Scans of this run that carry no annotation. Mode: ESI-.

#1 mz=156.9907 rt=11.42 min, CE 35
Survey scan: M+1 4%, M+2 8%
{"ions": [[59.0135,100]]}

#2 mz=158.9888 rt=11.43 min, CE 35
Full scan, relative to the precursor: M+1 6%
{"ions": [[59.0135,100],[61.0176,4]]}

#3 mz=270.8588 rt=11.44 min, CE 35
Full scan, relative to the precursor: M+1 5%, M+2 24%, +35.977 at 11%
{"ions": [[55.7811,95],[56.2097,78],[58.2175,82],[61.9641,100],[65.7817,82],[70.2288,81],[71.3197,78],[100.3249,83],[176.8632,92],[205.7226,85]]}

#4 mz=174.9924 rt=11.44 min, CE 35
{"ions": [[59.0134,100],[59.0682,20],[110.9470,25],[114.1350,19],[123.1254,21]]}

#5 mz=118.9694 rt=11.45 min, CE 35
{"ions": [[59.0135,100]]}

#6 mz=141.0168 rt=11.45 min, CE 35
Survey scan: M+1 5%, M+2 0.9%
{"ions": [[59.0135,100]]}

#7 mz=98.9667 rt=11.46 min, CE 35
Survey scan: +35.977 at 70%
{"ions": [[57.9879,22],[59.0134,64],[60.9928,100],[83.8729,27]]}

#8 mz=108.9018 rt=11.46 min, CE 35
{"ions": [[56.0803,91],[84.8805,98],[97.0506,95],[97.1214,100],[105.0342,86]]}

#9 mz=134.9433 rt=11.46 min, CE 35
{"ions": [[54.4140,43],[55.0687,40],[59.0134,100],[65.3580,43],[67.8446,39],[68.2844,45],[73.5419,44],[84.2312,42],[91.7534,42],[130.3888,45]]}

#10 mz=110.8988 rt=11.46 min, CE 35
{"ions": [[52.4851,89],[67.7871,95],[81.5753,88],[84.3783,100]]}

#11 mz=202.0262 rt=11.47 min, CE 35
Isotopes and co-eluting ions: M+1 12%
{"ions": [[59.0135,100],[76.9168,13],[126.1640,11],[195.9720,14]]}

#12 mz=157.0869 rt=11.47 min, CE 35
{"ions": [[59.0135,100]]}

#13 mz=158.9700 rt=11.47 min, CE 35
{"ions": [[59.0135,100],[61.0176,5]]}

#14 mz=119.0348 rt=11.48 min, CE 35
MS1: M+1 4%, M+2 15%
{"ions": [[59.0135,100]]}

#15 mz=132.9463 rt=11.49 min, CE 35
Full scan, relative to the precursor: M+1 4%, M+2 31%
{"ions": [[59.0135,100],[71.0134,29],[76.0795,15],[115.0029,19]]}

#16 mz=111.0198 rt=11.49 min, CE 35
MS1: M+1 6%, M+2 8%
{"ions": [[51.5747,57],[58.8728,41],[84.9839,44],[111.0194,100]]}

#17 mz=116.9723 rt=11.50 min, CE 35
{"ions": [[59.0134,100],[60.0143,46],[73.0290,84],[75.0083,54]]}

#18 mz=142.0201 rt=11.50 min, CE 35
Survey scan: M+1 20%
{"ions": [[59.0135,100],[60.0168,19],[72.0168,5],[86.9114,5],[120.8414,5]]}

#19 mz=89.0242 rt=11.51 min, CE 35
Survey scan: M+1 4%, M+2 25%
{"ions": [[57.0650,39],[63.0761,45],[74.9408,45],[89.0240,100]]}

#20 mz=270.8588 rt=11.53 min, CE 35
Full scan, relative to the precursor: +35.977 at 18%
{"ions": [[59.0134,93],[101.0285,100],[127.8516,84],[152.8116,77],[180.0868,85]]}

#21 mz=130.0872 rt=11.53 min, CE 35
{"ions": [[51.0166,83],[58.0106,72],[94.8596,75],[130.0866,100]]}

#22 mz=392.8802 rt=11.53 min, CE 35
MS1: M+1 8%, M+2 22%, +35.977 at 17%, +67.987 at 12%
{"ions": [[59.0135,100],[163.9791,16],[224.8119,14],[257.0735,17],[277.7740,15],[307.3298,17],[371.2288,16]]}

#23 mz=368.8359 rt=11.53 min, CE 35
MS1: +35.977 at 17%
{"ions": [[118.0207,55],[132.9462,95],[149.9971,100],[150.0034,88],[257.1198,60]]}

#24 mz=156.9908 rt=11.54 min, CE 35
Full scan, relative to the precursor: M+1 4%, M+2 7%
{"ions": [[59.0135,100]]}

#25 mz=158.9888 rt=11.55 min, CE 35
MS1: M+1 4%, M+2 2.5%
{"ions": [[59.0135,100],[60.0168,4],[61.0176,5]]}

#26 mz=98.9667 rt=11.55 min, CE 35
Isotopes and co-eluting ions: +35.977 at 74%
{"ions": [[59.0135,68],[60.9926,100],[90.1205,25],[91.1052,26]]}

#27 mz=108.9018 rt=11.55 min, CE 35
{"ions": [[53.3989,82],[54.7429,99],[60.4847,89],[97.8727,100]]}

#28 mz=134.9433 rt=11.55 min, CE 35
{"ions": [[54.0319,68],[59.0135,100],[80.0144,66],[124.8383,78]]}

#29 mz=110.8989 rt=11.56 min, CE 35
{"ions": [[51.6950,100],[54.0632,74],[55.5366,88],[57.1481,81],[60.8361,81],[65.4818,78],[76.3923,75],[78.8543,91],[79.5253,93],[87.7522,100],[87.7923,86],[98.3583,91]]}

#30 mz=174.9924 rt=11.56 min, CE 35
{"ions": [[56.0514,18],[59.0135,100],[121.0461,18],[150.1461,19],[171.9222,18]]}

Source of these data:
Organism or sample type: Vibrio cholerae
Mass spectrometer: Thermo Fusion Orbitrap
Material: bacterial cells
Method: hilic neg
Strain: N16961 background
Sample: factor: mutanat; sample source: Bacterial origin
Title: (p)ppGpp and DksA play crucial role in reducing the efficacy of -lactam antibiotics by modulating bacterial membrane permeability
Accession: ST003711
